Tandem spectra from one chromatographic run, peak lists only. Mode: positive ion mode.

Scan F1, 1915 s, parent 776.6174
strong (>30%): 635.2362 733.2308
medium (5-30%): 392.2625 492.1731 591.1978 758.6927
weak (<5%): 390.0742 633.1591 729.8821 757.8373

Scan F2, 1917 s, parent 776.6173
strong (>30%): 733.3487
medium (5-30%): 390.0319 392.1295 492.1993 506.3274 524.1008 591.3974 635.2969 732.8472 758.3557

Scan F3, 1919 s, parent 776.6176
strong (>30%): 635.2629 733.2164
medium (5-30%): 392.1128 464.9098 492.0937 590.6594 591.2314 633.5716
weak (<5%): 390.1601 647.0994

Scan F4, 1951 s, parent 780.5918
strong (>30%): 389.1189 392.1153
medium (5-30%): 294.1779 762.2944
weak (<5%): 364.1356 390.2307 418.2422 420.2447 639.1655 712.2622

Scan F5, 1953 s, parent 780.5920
strong (>30%): 392.1275
medium (5-30%): 294.1945 389.1426 762.3342
weak (<5%): 364.0953 390.1376 418.1124 420.2051 639.3472 712.2577

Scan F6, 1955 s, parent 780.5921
strong (>30%): 392.1246
medium (5-30%): 294.1554 389.1557 762.2939
weak (<5%): 364.0545 418.0480 420.1305 639.1570

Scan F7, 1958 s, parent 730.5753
strong (>30%): 364.0954 392.1248 418.1115
medium (5-30%): 266.1386 294.1279 339.0972 367.1309 712.2412
weak (<5%): 313.1593 680.4341

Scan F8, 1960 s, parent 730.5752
strong (>30%): 364.1266 392.1328 418.1391
medium (5-30%): 266.1413 294.2143 339.1664 367.1518 712.2487
weak (<5%): 313.1874 680.6195

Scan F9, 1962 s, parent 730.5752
strong (>30%): 364.0826 392.1345 418.1118
medium (5-30%): 266.1078 294.1814 339.1122 367.1259 712.2769
weak (<5%): 313.1360 446.0948

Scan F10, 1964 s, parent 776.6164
strong (>30%): 463.1551 591.2294 635.3597 652.4002 758.4227
medium (5-30%): 294.2672 683.2020 732.8195 733.3848 759.2362

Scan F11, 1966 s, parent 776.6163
strong (>30%): 392.2589 591.2119 635.4201 652.4627 733.3035 758.2164
medium (5-30%): 463.1729 502.7592 731.4543 740.3986

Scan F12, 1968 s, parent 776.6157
strong (>30%): 635.3145 652.3317 733.5022 758.0077
medium (5-30%): 392.3678 416.3266 497.2610 591.3070 713.2896 732.9966

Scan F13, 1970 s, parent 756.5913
strong (>30%): 390.1120 418.1257
medium (5-30%): 292.1794 339.2441 367.1422 446.1664 615.2385 738.3329
weak (<5%): 320.2632 393.2881

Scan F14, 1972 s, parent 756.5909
strong (>30%): 390.1257 418.1281
medium (5-30%): 292.1678 339.1106 367.1503 393.1921 446.2096 615.1389 738.3660
weak (<5%): 320.1756

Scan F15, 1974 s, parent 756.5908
strong (>30%): 390.1070 418.1252
medium (5-30%): 292.3087 339.2171 367.1670 446.1933 615.2006 738.3334
weak (<5%): 320.3662 364.0902

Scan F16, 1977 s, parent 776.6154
strong (>30%): 392.1885 591.2393 635.3873 652.5233 733.2061
medium (5-30%): 390.0063 506.5382 524.3862 716.4464 757.2390

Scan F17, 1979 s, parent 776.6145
strong (>30%): 392.1871 591.2676 652.4731 733.0262 758.6146
medium (5-30%): 280.9984 600.8810 698.8571 733.5330 734.9630

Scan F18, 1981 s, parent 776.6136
strong (>30%): 391.8461 392.3629 591.2760 635.1813 652.4538 733.3678 757.0230 758.4031
medium (5-30%): 390.0605 740.7020

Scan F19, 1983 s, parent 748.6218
strong (>30%): 364.1773 607.4479 730.2415 731.2319
medium (5-30%): 385.2505 430.8870 510.3811 605.4539 606.7664 705.3430

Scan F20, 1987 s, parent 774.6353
strong (>30%): 633.2454 731.4386 756.1058
medium (5-30%): 390.2405 504.2038 506.2971 632.4759 754.9550 756.6417
weak (<5%): 611.2934

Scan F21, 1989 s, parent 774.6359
strong (>30%): 633.3053 731.4685
medium (5-30%): 385.0856 390.0838 444.8405 463.4523 506.3433 730.8422 755.6866 756.5302

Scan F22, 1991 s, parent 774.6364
strong (>30%): 633.3682 731.2652 756.3080
medium (5-30%): 505.3409 508.2183 518.2329 632.4564 728.8420 732.2995 757.0266

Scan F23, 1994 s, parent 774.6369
strong (>30%): 633.4772 731.3544
medium (5-30%): 296.6984 427.1337 504.4583 510.1801 536.4083 591.4429 731.9795 756.4472

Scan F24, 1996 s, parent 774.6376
strong (>30%): 633.1923 731.3386
medium (5-30%): 370.8779 390.1622 504.3089 632.5167 728.6884 736.1973 756.0192 756.7036

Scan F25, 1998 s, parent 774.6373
strong (>30%): 633.4683 731.4019
medium (5-30%): 390.1797 427.1074 510.3336 536.1851 632.3739 728.4131 755.2700 756.5029

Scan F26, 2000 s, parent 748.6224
strong (>30%): 478.2104 510.3213 606.3328 730.4002
medium (5-30%): 565.4404 607.4288 630.2033 647.9456 702.2542 705.5005

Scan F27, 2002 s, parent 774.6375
strong (>30%): 731.3716
medium (5-30%): 390.0795 510.3083 536.4139 591.5468 632.2041 633.3626 675.1158 730.1184 733.4559

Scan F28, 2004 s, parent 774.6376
strong (>30%): 633.2878 731.2515
medium (5-30%): 427.1523 506.2693 510.3088 632.4708 657.0040 714.4187 755.6974 756.3755

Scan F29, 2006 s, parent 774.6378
strong (>30%): 510.3048 633.3449 731.4376 756.5113
medium (5-30%): 536.3795 632.4969 714.4105 730.8884 755.7788 764.9734

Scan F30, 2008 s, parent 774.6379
strong (>30%): 632.3591 731.3182 756.3474
medium (5-30%): 506.2386 510.3398 591.5031 633.5126 730.7555 732.1381 755.4321

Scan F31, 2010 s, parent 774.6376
strong (>30%): 510.3428 731.3083
medium (5-30%): 369.1725 390.0922 632.0029 632.5501 633.7059 656.2394 714.5358 756.3409

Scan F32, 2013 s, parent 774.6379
strong (>30%): 731.3206
medium (5-30%): 390.2720 463.0832 508.1310 510.3039 610.6086 632.2952 633.3764 737.5453 756.5368

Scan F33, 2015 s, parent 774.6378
strong (>30%): 731.2614
medium (5-30%): 427.0027 510.2873 591.3936 632.4026 633.1805 714.5087 728.2489 755.3393 756.4207

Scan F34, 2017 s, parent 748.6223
strong (>30%): 510.2124 565.3314 606.2660
medium (5-30%): 431.4613 478.2615 492.4685 607.2196 646.0156 647.8152 730.2724

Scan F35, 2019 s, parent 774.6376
strong (>30%): 510.3652 633.3015 731.5397
medium (5-30%): 508.3803 632.4576 667.6466 714.4366 729.3231 731.0382 756.1968

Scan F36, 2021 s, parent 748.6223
strong (>30%): 510.3083 606.3133 630.4280
medium (5-30%): 430.1424 478.3162 565.2206 607.3641 647.3040 647.9117 730.4614

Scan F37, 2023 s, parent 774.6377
strong (>30%): 510.3782 731.3479
medium (5-30%): 390.0807 492.3763 504.1391 508.3352 526.2795 591.3302 632.1857 633.5353

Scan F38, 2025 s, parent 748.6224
strong (>30%): 432.9371 510.2021 565.3156 606.4147 607.2941 630.2203 647.8752 730.4834
medium (5-30%): 629.2722 729.9361

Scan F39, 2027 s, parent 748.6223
strong (>30%): 510.2345 606.4388 730.4167
medium (5-30%): 430.0273 478.1463 492.3015 565.2006 607.4270 630.2467 648.0620

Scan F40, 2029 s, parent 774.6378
strong (>30%): 504.2540 510.1359 601.5867 633.2613 714.2847 731.3584 756.8209
medium (5-30%): 505.2508 728.1800 756.1337

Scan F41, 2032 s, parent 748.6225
strong (>30%): 510.3763 606.4292 607.4271
medium (5-30%): 364.1006 565.5882 605.5084 630.5490 648.0826 730.2476 730.8498

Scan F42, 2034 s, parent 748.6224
strong (>30%): 510.2491 606.3653 647.9543 730.5325
medium (5-30%): 364.1599 430.8567 605.3784 607.3211 630.2494 714.6828

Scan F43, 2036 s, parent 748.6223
strong (>30%): 492.3654 510.2242 606.4100 607.4705 630.3201 648.1187 730.4639
medium (5-30%): 478.1135 648.8486 705.5334

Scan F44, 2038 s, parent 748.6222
strong (>30%): 430.8327 510.2249 606.4208 648.0911 730.5054
medium (5-30%): 364.0992 478.1738 607.2285 607.7503 630.4734

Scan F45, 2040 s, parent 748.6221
strong (>30%): 430.8895 510.1644 606.3531 607.4158 647.8514 730.3275 730.8844
medium (5-30%): 492.8347 510.6869 640.7534

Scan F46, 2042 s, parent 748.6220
strong (>30%): 356.8523 431.7988 510.2883 606.2503 729.5726 730.4664
medium (5-30%): 431.0279 607.4209 647.9246 714.3373

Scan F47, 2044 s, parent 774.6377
strong (>30%): 510.4572 633.4072 635.9160 727.7495 731.3640
medium (5-30%): 370.7532 416.4558 449.5101 710.0773 756.4881

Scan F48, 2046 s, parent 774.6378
strong (>30%): 510.2759 633.3498 731.2610 756.3495
medium (5-30%): 285.2473 449.1807 586.3708 591.4032 727.2029 727.9652

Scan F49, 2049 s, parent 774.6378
strong (>30%): 492.2787 510.2923 633.2817 727.6766 731.2080
medium (5-30%): 390.2550 675.2919 689.2445 724.6983 756.3317

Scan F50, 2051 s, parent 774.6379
strong (>30%): 390.1565 633.5253 727.8710 731.2428 756.2115
medium (5-30%): 221.1951 510.5882 611.5758 706.0892 757.3882

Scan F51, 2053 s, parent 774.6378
strong (>30%): 633.2170 714.3940 728.1409 731.2668
medium (5-30%): 445.1867 510.2375 667.9802 711.2888 756.5732 757.3259

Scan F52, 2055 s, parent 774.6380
strong (>30%): 510.2588 633.3077 692.8906 728.1363 731.3485
medium (5-30%): 327.3641 330.2850 506.7835 728.9541 756.8468

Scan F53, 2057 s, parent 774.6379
strong (>30%): 359.0143 428.9535 465.3014 504.1273 510.0845 633.4587 644.7342 731.1216 731.6422 738.1998

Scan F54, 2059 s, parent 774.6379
strong (>30%): 633.3527 727.9141 731.3601 756.4437
medium (5-30%): 505.4520 514.2036 532.2059 602.9507 632.2069 696.3762

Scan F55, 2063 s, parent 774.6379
strong (>30%): 390.1148 633.4042 731.3943
medium (5-30%): 369.9479 616.3633 720.3721 728.3670 741.6171 755.9531 756.4682

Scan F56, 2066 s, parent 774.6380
strong (>30%): 633.4681 731.3425 755.9761
medium (5-30%): 370.6668 390.1580 619.3709 681.5344 713.9250 754.9193 757.7001

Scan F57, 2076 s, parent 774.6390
strong (>30%): 633.2514
medium (5-30%): 390.4007 444.8600 500.0403 591.3348 604.7997 675.2547 734.9630 753.9698 756.6237

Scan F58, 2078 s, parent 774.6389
strong (>30%): 633.4294 732.1765
medium (5-30%): 280.9646 372.9265 390.3489 392.9453 629.6081 636.4055 691.5234 733.3932

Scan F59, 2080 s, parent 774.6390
strong (>30%): 633.2835
medium (5-30%): 292.1285 338.3361 462.4869 659.3784 675.0733 728.4138 731.3357 750.6995 756.2548

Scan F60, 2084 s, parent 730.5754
strong (>30%): 392.0979
medium (5-30%): 294.1682 339.1013 420.1869 712.4454
weak (<5%): 364.2310 390.0810 680.6552 711.7803

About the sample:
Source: Homo sapiens
Preparation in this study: Lipid extraction from cultured fibroblasts; lipidomics by LC-MS.
Genotype: PEX11 knockdown
Material: fibroblast cells
Treatment: mock infection
Dataset: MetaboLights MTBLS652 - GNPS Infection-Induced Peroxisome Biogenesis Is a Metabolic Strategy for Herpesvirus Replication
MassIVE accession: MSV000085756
